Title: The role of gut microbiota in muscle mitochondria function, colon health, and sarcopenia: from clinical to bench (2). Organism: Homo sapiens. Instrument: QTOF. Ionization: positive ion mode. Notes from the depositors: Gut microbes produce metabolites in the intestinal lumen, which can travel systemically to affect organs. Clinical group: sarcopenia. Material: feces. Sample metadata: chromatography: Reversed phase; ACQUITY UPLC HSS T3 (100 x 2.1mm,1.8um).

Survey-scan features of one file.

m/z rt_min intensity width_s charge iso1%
170.1 1.46 3.5e2 3 - -
102.1 1.46 3.0e2 4 - -
330.2 1.47 7.6e2 8 - -
150.1 1.48 1.9e3 5 - -
53.0 1.48 6.7e2 99 - -
115.1 1.48 3.2e2 4 - -
55.0 1.48 2.7e2 6 - -
136.1 1.49 9.2e2 6 - -
290.1 1.49 8.9e2 5 - -
155.1 1.49 5.5e2 2 - -
144.0 1.49 4.8e2 8 - -
91.0 1.49 4.3e2 23 - -
173.2 1.49 3.5e2 6 - -
129.0 1.49 3.4e2 12 - -
228.0 1.49 2.9e2 5 - -
268.1 1.49 1.9e3 6 - -
135.0 1.49 9.7e2 6 - -
239.1 1.49 7.1e2 6 - -
182.1 1.49 5.1e2 8 - -
254.2 1.49 4.3e2 7 - -
306.1 1.49 3.8e2 7 - -
158.0 1.49 3.0e2 2 - -
155.1 1.50 7.2e2 3 - -
259.2 1.50 6.5e2 5 - -
141.0 1.51 7.6e2 3 - -
287.1 1.51 5.6e2 5 - -
184.1 1.52 7.8e2 4 - -
125.0 1.52 6.9e2 11 - -
74.9 1.52 3.4e2 14 - -
271.1 1.52 2.9e2 3 - -
191.0 1.53 4.4e2 32 - -
158.1 1.54 1.0e3 3 - -
174.1 1.54 7.1e2 5 - -
101.1 1.54 6.4e2 4 - -
219.1 1.54 5.7e2 3 - -
288.0 1.54 4.7e2 3 - -
302.2 1.54 4.5e2 4 - -
284.0 1.54 4.4e2 3 - -
69.5 1.54 4.2e2 11 - -
247.0 1.54 5.3e2 4 - -
179.0 1.54 3.4e2 3 - -
245.2 1.54 3.2e2 4 - -
136.1 1.55 1.1e3 4 - -
206.0 1.55 7.8e2 4 - -
87.0 1.55 2.5e2 4 - -
158.1 1.56 1.2e3 6 - -
71.0 1.56 9.2e2 26 - -
116.1 1.56 3.4e2 9 - -
83.0 1.57 1.4e3 23 - -
101.0 1.57 6.4e2 8 - -
311.1 1.57 4.4e2 14 - -
243.1 1.57 3.3e2 3 - -
285.1 1.57 3.3e2 3 - -
85.0 1.57 2.9e2 8 - -
142.1 1.57 2.6e2 5 - -
81.0 1.58 1.5e3 2 - -
179.1 1.58 1.3e3 2 - -
307.1 1.58 3.5e2 2 - -
279.1 1.58 2.8e2 4 - -
184.1 1.59 1.1e3 7 - -
219.1 1.59 9.4e2 5 - -
223.1 1.59 8.1e2 7 - -
193.0 1.59 7.2e2 9 - -
347.1 1.59 5.3e2 5 - -
183.1 1.59 9.5e2 4 - -
294.1 1.59 7.9e2 6 - -
264.1 1.59 5.7e2 4 - -
308.1 1.59 4.3e2 4 - -
313.1 1.59 3.8e2 4 - -
267.1 1.59 3.7e2 11 - -
78.0 1.59 3.3e2 19 - -
256.1 1.59 3.0e2 8 - -
403.1 1.59 2.7e2 2 - -
119.1 1.60 1.0e3 11 - -
71.0 1.60 7.4e2 5 - -
382.2 1.60 5.2e2 4 - -
185.1 1.60 4.3e2 4 - -
144.0 1.60 4.1e2 6 - -
263.0 1.60 3.6e2 6 - -
322.2 1.60 2.9e2 4 - -
199.2 1.61 1.5e3 2 - -
84.1 1.61 5.4e2 6 - -
280.1 1.61 4.2e2 3 - -
154.0 1.61 3.9e2 63 - -
259.9 1.61 3.6e2 7 - -
124.1 1.61 3.3e2 3 - -
61.5 1.61 3.3e2 5 - -
146.1 1.62 1.0e3 7 - -
289.9 1.62 6.5e2 71 - -
382.2 1.62 5.0e2 6 - -
91.0 1.62 4.9e2 4 - -
128.1 1.62 3.8e2 6 - -
66.0 1.62 2.9e2 3 - -
72.1 1.63 1.0e3 16 - -
131.9 1.63 8.9e2 22 - -
312.1 1.63 6.7e2 7 - -
223.1 1.63 4.8e2 10 - -
202.1 1.63 4.3e2 4 - -
191.0 1.63 4.2e2 23 - -
128.0 1.63 3.7e2 16 - -
170.1 1.63 3.4e2 4 - -
158.0 1.64 8.1e2 61 - -
130.1 1.64 3.1e2 4 - -
211.1 1.64 3.1e2 3 - -
200.1 1.64 5.0e2 3 - -
300.1 1.64 4.2e2 4 - -
171.0 1.64 3.5e2 6 - -
200.1 1.64 2.9e2 5 - -
177.9 1.65 5.7e2 29 - -
498.1 1.65 4.7e2 3 - -
287.1 1.65 4.3e2 4 - -
125.0 1.66 6.0e2 8 - -
273.2 1.66 5.1e2 6 - -
277.1 1.66 4.6e2 8 - -
97.0 1.66 3.8e2 22 - -
339.0 1.66 2.9e2 3 - -
87.9 1.66 2.5e2 5 - -
260.2 1.67 1.1e3 7 - -
84.1 1.67 4.3e2 2 - -
116.1 1.67 4.0e2 26 - -
144.0 1.67 3.8e2 9 - -
172.0 1.68 9.0e2 49 - -
169.0 1.68 2.4e2 2 - -
243.1 1.68 2.4e2 2 - -
71.0 1.69 8.9e2 21 - -
119.1 1.69 3.8e2 4 - -
225.1 1.69 3.4e2 6 - -
304.1 1.69 2.7e2 2 - -
251.1 1.69 3.8e2 4 - -
172.0 1.70 1.1e3 6 - -
182.1 1.70 5.5e2 7 - -
194.1 1.70 3.5e2 5 - -
233.1 1.71 1.2e3 3 - -
303.0 1.71 7.9e2 4 - -
177.0 1.71 6.7e2 4 - -
215.1 1.71 6.4e2 5 - -
296.1 1.71 5.8e2 10 - -
57.0 1.71 5.6e2 11 - -
229.0 1.71 4.6e2 5 - -
112.0 1.71 4.3e2 67 - -
190.1 1.71 2.7e2 3 - -
132.1 1.72 1.6e3 7 - -
87.0 1.72 6.8e2 8 - -
318.0 1.72 5.5e2 4 - -
298.1 1.72 4.4e2 3 - -
231.2 1.72 4.1e2 3 - -
122.1 1.72 4.0e2 12 - -
216.0 1.72 3.6e2 45 - -
258.1 1.72 2.4e2 6 - -
160.1 1.73 1.9e3 4 - -
313.1 1.73 1.5e3 5 - -
211.1 1.73 1.4e3 5 - -
212.0 1.73 7.2e2 5 - -
276.1 1.73 6.7e2 7 - -
231.0 1.73 6.7e2 4 - -
290.1 1.73 3.9e2 3 - -
329.1 1.73 3.8e2 3 - -
196.1 1.73 3.8e2 8 - -
94.0 1.73 3.7e2 6 - -
473.1 1.74 8.7e2 4 - -
219.1 1.74 7.3e2 5 - -
298.1 1.74 5.8e2 3 - -
170.0 1.74 5.6e2 4 - -
143.1 1.74 4.6e2 5 - -
155.1 1.74 4.3e2 2 - -
212.1 1.74 4.1e2 6 - -
238.1 1.74 3.9e2 3 - -
240.1 1.74 3.7e2 4 - -
299.1 1.74 3.1e2 4 - -
111.0 1.74 1.2e3 7 - -
227.1 1.74 9.5e2 5 - -
308.1 1.74 6.4e2 6 - -
84.1 1.74 5.4e2 5 - -
147.0 1.74 5.2e2 3 - -
124.0 1.74 3.9e2 4 - -
170.1 1.74 3.1e2 7 - -
407.2 1.75 1.6e3 4 - -
101.1 1.75 4.6e2 2 - -
318.2 1.75 3.5e2 3 - -
69.1 1.75 3.4e2 5 - -
239.1 1.75 3.4e2 3 - -
266.1 1.75 3.3e2 5 - -
213.1 1.75 2.9e2 4 - -
232.0 1.76 1.6e3 51 - -
214.1 1.76 8.8e2 4 - -
159.1 1.76 7.4e2 10 - -
83.1 1.76 7.3e2 4 - -
197.1 1.76 6.2e2 5 - -
271.1 1.76 4.6e2 2 - -
255.1 1.76 4.5e2 10 - -
295.1 1.76 4.3e2 5 - -
155.1 1.76 4.0e2 2 - -
326.1 1.76 2.6e2 2 - -
141.1 1.77 1.8e3 3 - -
324.1 1.77 6.5e2 7 - -
125.0 1.77 6.3e2 7 - -
205.0 1.77 5.7e2 20 - -
131.1 1.78 8.9e2 3 - -
362.2 1.78 8.5e2 4 - -
195.1 1.78 8.5e2 4 - -
114.1 1.78 6.8e2 4 - -
244.2 1.78 5.7e2 4 - -
619.2 1.78 2.9e2 3 - -
209.1 1.79 4.2e2 3 - -
188.1 1.79 4.3e2 2 - -
388.1 1.79 3.1e2 2 - -
91.1 1.80 1.4e3 4 - -
248.1 1.80 5.6e2 3 - -
279.0 1.80 3.9e2 3 - -
204.0 1.81 1.4e3 4 - -
93.1 1.81 1.2e3 4 - -
339.0 1.81 1.2e3 3 - -
267.0 1.81 1.1e3 4 - -
175.0 1.81 1.0e3 4 - -
210.0 1.81 9.5e2 3 - -
369.1 1.81 8.2e2 2 - -
105.0 1.81 6.3e2 3 - -
260.1 1.81 5.4e2 5 - -
280.0 1.81 4.9e2 3 - -
84.1 1.81 4.5e2 9 - -
208.1 1.81 4.4e2 4 - -
286.0 1.81 4.1e2 2 - -
302.0 1.81 3.9e2 2 - -
119.1 1.81 3.8e2 2 - -
403.1 1.81 2.7e2 3 - -
481.2 1.82 1.5e3 4 - -
301.1 1.82 8.1e2 4 - -
268.1 1.82 5.6e2 8 - -
223.1 1.82 5.1e2 7 - -
237.1 1.82 4.3e2 3 - -
390.7 1.82 3.9e2 4 - -
289.0 1.82 3.6e2 3 - -
376.0 1.82 3.5e2 9 - -
275.2 1.82 2.8e2 3 - -
250.1 1.83 1.2e3 6 - -
246.1 1.83 8.9e2 4 - -
186.0 1.83 3.1e2 3 - -
127.0 1.84 1.9e3 3 - -
150.1 1.84 5.4e2 6 - -
94.0 1.84 4.0e2 19 - -
357.1 1.84 3.2e2 3 - -
250.1 1.84 1.8e3 3 - -
83.0 1.84 1.3e3 2 - -
354.0 1.84 9.5e2 22 - -
282.1 1.84 6.5e2 3 - -
84.1 1.84 4.4e2 5 - -
281.1 1.84 4.1e2 11 - -
315.1 1.84 3.9e2 4 - -
200.1 1.84 3.6e2 2 - -
342.2 1.84 2.7e2 3 - -
165.1 1.85 9.9e2 11 - -
148.1 1.85 9.3e2 4 - -
254.1 1.85 6.0e2 7 - -
146.1 1.85 4.9e2 4 - -
306.1 1.85 3.5e2 9 - -
325.1 1.85 2.9e2 2 - -
188.1 1.86 1.1e3 7 - -
236.1 1.86 4.5e2 7 - -
253.2 1.86 3.5e2 3 - -
128.0 1.86 3.1e2 9 - -
265.1 1.87 1.6e3 3 - -
265.1 1.87 9.3e2 23 - -
165.1 1.87 8.1e2 7 - -
117.1 1.87 7.4e2 3 - -
341.1 1.87 7.3e2 3 - -
81.0 1.87 6.7e2 7 - -
217.0 1.87 6.6e2 5 - -
356.0 1.87 4.2e2 2 - -
239.1 1.87 4.1e2 4 - -
222.1 1.87 3.2e2 8 - -
233.1 1.88 1.5e3 3 - -
309.2 1.88 1.4e3 4 1 24
125.0 1.88 1.2e3 5 - -
141.0 1.88 6.3e2 11 - -
316.2 1.88 5.3e2 3 - -
285.1 1.88 5.2e2 3 - -
190.0 1.88 4.5e2 23 - -
139.1 1.88 4.4e2 5 - -
278.2 1.88 3.5e2 3 - -
110.0 1.88 3.4e2 3 - -
169.1 1.89 1.4e3 3 - -
385.1 1.89 8.9e2 7 - -
261.1 1.89 8.5e2 4 - -
132.1 1.89 8.2e2 10 - -
331.9 1.89 4.6e2 76 - -
191.0 1.89 4.5e2 18 - -
244.1 1.89 3.1e2 3 - -
203.1 1.89 1.0e3 3 - -
243.1 1.89 7.7e2 4 - -
382.2 1.89 4.9e2 8 - -
159.1 1.89 4.2e2 4 - -
115.1 1.90 1.2e3 3 - -
209.1 1.90 5.5e2 4 - -
160.1 1.91 9.6e2 6 - -
266.1 1.91 7.8e2 4 - -
98.1 1.91 6.4e2 3 - -
146.1 1.91 5.0e2 4 - -
452.2 1.91 3.9e2 4 - -
97.0 1.91 3.9e2 10 - -
185.1 1.91 2.9e2 5 - -
342.2 1.91 2.9e2 2 - -
153.1 1.91 2.6e2 4 - -
229.1 1.92 9.3e2 4 - -
249.1 1.92 7.0e2 9 - -
84.1 1.92 4.6e2 8 - -
318.2 1.92 3.9e2 5 - -
223.1 1.92 3.5e2 3 - -
195.1 1.93 1.9e3 3 - -
290.2 1.93 5.3e2 4 - -
308.2 1.93 4.8e2 4 - -
267.1 1.93 4.3e2 11 - -
353.1 1.93 3.2e2 2 - -
186.0 1.93 2.5e2 6 - -
122.1 1.94 1.9e3 2 - -
101.1 1.94 1.8e3 2 - -
293.1 1.94 1.4e3 3 - -
200.0 1.94 5.0e2 46 - -
147.1 1.94 3.4e2 2 - -
258.2 1.94 8.1e2 4 - -
162.1 1.94 5.1e2 3 - -
398.1 1.94 4.1e2 3 - -
108.0 1.94 2.9e2 7 - -
213.0 1.94 2.8e2 6 - -
211.1 1.95 7.4e2 2 - -
273.0 1.95 7.3e2 4 - -
82.1 1.95 5.8e2 4 - -
69.5 1.95 5.2e2 13 - -
144.0 1.95 2.5e2 6 - -
297.1 1.96 8.2e2 5 - -
390.7 1.96 6.9e2 8 - -
391.2 1.96 3.4e2 4 - -
242.1 1.97 1.4e3 4 - -
113.0 1.97 8.1e2 4 - -
239.1 1.97 7.5e2 6 - -
122.1 1.97 7.3e2 17 - -
252.1 1.97 6.1e2 2 - -
213.1 1.97 5.3e2 5 - -
237.1 1.97 4.1e2 5 - -
159.1 1.98 6.7e2 2 - -
81.1 1.98 5.4e2 11 - -
199.1 1.98 5.4e2 8 - -
181.1 1.98 4.3e2 9 - -
146.1 1.98 4.3e2 5 - -
282.2 1.98 3.6e2 2 - -
74.9 1.98 3.5e2 10 - -
289.1 1.98 3.1e2 5 - -
139.1 1.98 3.1e2 6 - -
143.0 1.99 1.1e3 40 - -
142.1 1.99 1.0e3 5 - -
255.1 1.99 9.4e2 3 - -
250.1 1.99 5.6e2 2 - -
217.1 1.99 4.2e2 2 - -
91.0 1.99 3.6e2 24 - -
104.1 1.99 3.2e2 3 - -
332.2 1.99 3.2e2 4 - -
70.1 1.99 1.4e3 7 - -
234.1 1.99 7.2e2 3 - -
239.1 1.99 3.8e2 6 - -
319.1 1.99 3.7e2 7 - -
187.1 2.00 1.2e3 110 - -
86.1 2.00 1.2e3 5 - -
223.1 2.00 7.6e2 2 - -
369.1 2.00 3.1e2 3 - -
448.2 2.01 2.0e3 4 1 20
237.1 2.01 8.7e2 4 - -
118.1 2.01 6.4e2 4 - -
158.1 2.01 3.7e2 2 - -
321.1 2.01 2.3e2 3 - -
281.1 2.02 1.3e3 4 - -
279.1 2.02 1.2e3 4 - -
240.1 2.02 1.0e3 4 - -
451.2 2.02 8.5e2 6 - -
69.0 2.02 6.0e2 75 - -
253.1 2.02 3.3e2 3 - -
223.1 2.03 8.5e2 3 - -
265.2 2.03 5.0e2 3 - -
89.1 2.03 4.8e2 2 - -
81.1 2.03 4.7e2 8 - -
127.1 2.03 3.4e2 12 - -
214.1 2.03 3.1e2 7 - -
143.0 2.03 1.1e3 6 - -
71.0 2.03 8.4e2 27 - -
137.1 2.03 4.7e2 5 - -
225.1 2.03 2.8e2 2 - -
407.2 2.04 1.7e3 3 - -
459.1 2.04 8.9e2 3 - -
160.1 2.04 7.6e2 15 - -
311.1 2.04 3.9e2 2 - -
248.2 2.04 2.9e2 3 - -
80.0 2.04 2.5e2 2 - -
258.1 2.05 1.2e3 3 - -
202.1 2.05 7.8e2 3 - -
90.1 2.05 6.6e2 2 - -
316.2 2.05 5.1e2 2 - -
282.2 2.05 4.8e2 3 - -
196.1 2.05 4.3e2 9 - -
184.1 2.05 3.7e2 2 - -
271.1 2.05 3.4e2 3 - -
299.1 2.05 3.2e2 4 - -
283.2 2.06 1.2e3 4 - -
